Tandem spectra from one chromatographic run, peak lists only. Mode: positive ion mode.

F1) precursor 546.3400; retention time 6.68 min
- 184.073   100%
- 104.107   38%
- 185.076   36%
- 186.077   22%
- 546.345   18%
- 105.110   13%
- 528.333   10%
- 485.203   6%
- 167.979   5%

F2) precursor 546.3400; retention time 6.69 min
- 528.290   100%
- 527.297   73%
- 183.996   46%
- 529.281   19%
- 185.009   15%
- 185.986   7%
- 526.338   4%
- 485.273   3%

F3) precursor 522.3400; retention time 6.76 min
- 504.305   100%
- 184.038   33%
- 503.317   28%
- 185.054   15%
- 186.049   9%
- 502.315   4%

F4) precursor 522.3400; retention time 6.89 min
- 504.312   100%
- 184.034   24%
- 503.365   11%
- 185.014   11%
- 186.025   6%
- 502.347   3%

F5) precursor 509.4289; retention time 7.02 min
- 491.314   100%
- 356.263   91%
- 184.052   38%
- 490.290   37%
- 385.228   32%
- 154.087   28%
- 478.350   26%
- 146.938   12%
- 185.082   10%
- 363.272   5%

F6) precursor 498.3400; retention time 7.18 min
- 184.073   100%
- 185.076   42%
- 186.077   32%
- 104.107   5%

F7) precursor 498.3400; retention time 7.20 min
- 184.032   100%
- 480.338   81%
- 185.034   42%
- 479.382   39%
- 186.063   26%
- 478.344   4%

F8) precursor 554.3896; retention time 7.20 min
- 104.107   100%
- 255.231   92%
- 184.073   56%
- 495.286   40%
- 240.099   35%
- 133.087   25%
- 533.904   24%
- 146.151   22%
- 281.240   22%
- 309.319   21%
- 298.322   21%
- 95.927   21%
- 359.721   20%
- 127.968   20%
- 145.997   19%
- 327.248   18%
- 228.816   18%
- 92.944   18%
- 296.726   17%

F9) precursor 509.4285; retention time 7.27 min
- 356.248   100%
- 491.312   37%
- 154.074   28%
- 478.432   27%
- 184.012   19%
- 385.207   11%
- 146.923   7%
- 465.293   4%
- 184.964   4%
- 490.305   4%
- 363.317   3%

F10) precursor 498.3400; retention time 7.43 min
- 479.291   100%
- 480.254   38%
- 183.990   37%
- 185.042   14%
- 104.024   11%
- 105.029   4%

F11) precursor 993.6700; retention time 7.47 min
- 184.073   100%
- 497.342   63%
- 104.107   60%
- 498.345   44%
- 496.339   43%
- 185.077   19%
- 105.110   11%
- 479.332   11%
- 478.328   8%
- 480.335   7%
- 186.077   6%

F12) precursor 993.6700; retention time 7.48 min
- 497.308   100%
- 496.335   71%
- 498.282   60%
- 600.409   31%
- 601.380   25%
- 479.290   17%
- 599.410   15%
- 478.303   13%
- 480.291   10%
- 511.298   7%
- 510.291   5%
- 512.297   4%

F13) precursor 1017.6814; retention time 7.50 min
- 184.073   100%
- 496.338   27%
- 104.107   16%
- 522.354   7%
- 478.328   5%

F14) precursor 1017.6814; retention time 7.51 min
- 496.290   100%
- 522.277   98%
- 625.404   36%
- 478.292   17%
- 504.296   12%
- 510.287   9%
- 679.449   6%
- 536.410   6%

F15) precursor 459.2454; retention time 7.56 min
- 146.884   100%
- 313.287   85%
- 415.217   32%
- 441.331   16%
- 335.341   11%
- 314.383   6%
- 319.127   6%
- 442.306   5%
- 147.831   3%

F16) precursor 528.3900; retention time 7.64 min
- 184.073   100%
- 528.396   54%
- 104.106   38%
- 510.385   10%
- 216.979   4%
- 455.976   3%
- 260.282   3%

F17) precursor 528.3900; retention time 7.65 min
- 511.299   100%
- 183.993   33%
- 510.282   21%

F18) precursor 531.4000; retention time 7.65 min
- 184.073   100%
- 531.403   85%
- 104.106   52%
- 185.076   39%
- 186.077   26%
- 513.393   19%
- 105.110   15%

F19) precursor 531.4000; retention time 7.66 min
- 513.351   100%
- 512.362   60%
- 184.024   37%
- 185.018   14%
- 186.030   8%
- 511.341   4%

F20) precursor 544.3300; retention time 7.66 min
- 485.262   100%
- 104.107   45%
- 544.336   29%
- 146.981   3%

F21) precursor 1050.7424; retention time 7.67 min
- 184.073   100%
- 104.107   58%
- 522.354   56%
- 529.398   56%
- 523.358   12%
- 530.401   11%
- 504.344   10%
- 511.388   10%
- 185.076   4%
- 258.109   3%

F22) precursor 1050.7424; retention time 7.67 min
- 529.349   100%
- 522.317   97%
- 632.439   28%
- 625.388   28%
- 504.312   17%
- 511.346   17%
- 536.298   7%
- 543.381   7%
- 528.493   6%

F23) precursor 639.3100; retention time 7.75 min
- 583.247   100%
- 527.185   28%
- 582.245   22%
- 639.311   17%
- 526.182   13%
- 394.089   8%
- 395.091   6%
- 393.085   4%

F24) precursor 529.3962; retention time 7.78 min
- 512.348   100%
- 184.009   33%
- 511.387   13%
- 185.014   6%

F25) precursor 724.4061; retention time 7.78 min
- 581.241   100%
- 637.302   41%
- 525.178   18%
- 469.081   11%
- 184.073   11%
- 526.158   7%
- 563.535   7%
- 515.295   6%
- 615.105   6%
- 711.346   6%
- 344.364   6%
- 133.854   6%
- 252.987   6%
- 239.186   6%
- 129.845   5%

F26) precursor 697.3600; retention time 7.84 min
- 637.227   100%
- 638.103   15%
- 679.390   7%
- 639.346   5%
- 688.922   5%
- 283.341   4%

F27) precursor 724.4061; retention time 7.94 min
- 637.234   100%
- 688.544   10%
- 639.337   8%
- 325.311   6%
- 638.299   6%
- 674.569   5%
- 705.805   5%
- 706.606   5%
- 665.454   4%
- 663.202   4%
- 468.264   4%
- 389.271   3%
- 649.623   3%
- 713.170   3%
- 647.465   3%
- 707.558   3%

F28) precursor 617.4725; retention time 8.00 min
- 337.250   100%
- 339.252   56%
- 599.405   9%
- 532.353   8%
- 338.221   6%
- 335.216   4%

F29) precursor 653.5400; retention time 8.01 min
- 598.160   100%
- 637.301   76%
- 635.441   20%
- 533.422   17%
- 375.269   17%
- 595.333   16%
- 581.230   15%
- 351.173   13%
- 369.108   12%
- 609.368   11%
- 542.135   10%
- 529.355   9%
- 621.422   9%
- 571.375   7%
- 283.188   6%
- 184.044   6%
- 636.297   6%
- 547.172   6%
- 532.280   5%
- 313.278   5%
- 535.312   5%
- 367.254   5%

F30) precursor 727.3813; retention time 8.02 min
- 669.331   100%
- 613.268   61%
- 369.182   35%
- 557.205   17%
- 727.381   6%
- 313.121   6%
- 253.047   4%
- 360.059   4%
- 191.790   4%
- 391.917   4%
- 127.881   4%
- 458.842   3%
- 514.195   3%
- 141.849   3%

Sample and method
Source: Homo sapiens
Mass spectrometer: LTQ Velos ETD
Preparation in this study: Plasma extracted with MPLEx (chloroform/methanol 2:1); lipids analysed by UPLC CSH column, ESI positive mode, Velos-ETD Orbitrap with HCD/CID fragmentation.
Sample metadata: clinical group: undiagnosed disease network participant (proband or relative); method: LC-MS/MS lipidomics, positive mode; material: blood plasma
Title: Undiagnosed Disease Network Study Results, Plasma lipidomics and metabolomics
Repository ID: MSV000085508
